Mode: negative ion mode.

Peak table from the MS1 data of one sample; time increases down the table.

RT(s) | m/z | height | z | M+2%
760 | 176.881 | 1.8e1 | - | -
760 | 190.884 | 1.8e1 | - | -
760 | 486.262 | 1.7e1 | - | -
760 | 442.713 | 7.1e0 | - | -
761 | 174.891 | 2.1e1 | - | -
761 | 306.780 | 1.4e1 | - | -
761 | 298.793 | 1.2e1 | - | -
761 | 145.889 | 1.1e1 | - | -
761 | 245.805 | 7.1e0 | - | -
761 | 314.850 | 7.1e0 | - | -
761 | 104.925 | 6.1e0 | - | -
762 | 270.852 | 2.3e1 | - | -
762 | 258.818 | 1.4e1 | - | -
762 | 203.889 | 5.1e0 | - | -
763 | 418.780 | 1.6e1 | - | -
763 | 144.922 | 1.1e1 | - | -
763 | 238.864 | 1.1e1 | - | -
765 | 492.704 | 1.9e1 | - | -
765 | 142.884 | 1.9e1 | - | -
765 | 204.884 | 1.7e1 | - | -
765 | 304.776 | 1.3e1 | - | -
765 | 184.889 | 1.0e1 | - | -
765 | 118.892 | 7.6e0 | - | -
765 | 192.927 | 7.1e0 | - | -
765 | 237.868 | 7.1e0 | - | -
765 | 679.613 | 7.1e0 | - | -
766 | 270.858 | 2.1e1 | - | -
766 | 198.890 | 1.5e1 | - | -
766 | 302.775 | 1.4e1 | - | -
766 | 134.886 | 1.1e1 | - | -
766 | 348.820 | 8.7e0 | - | -
767 | 311.157 | 2.6e1 | - | -
767 | 102.963 | 1.5e1 | - | -
767 | 208.864 | 1.1e1 | - | -
768 | 262.813 | 1.8e1 | - | -
768 | 390.789 | 1.2e1 | - | -
769 | 204.877 | 1.2e1 | - | -
769 | 305.763 | 1.0e1 | - | -
769 | 158.929 | 6.3e0 | - | -
770 | 143.896 | 1.7e1 | - | -
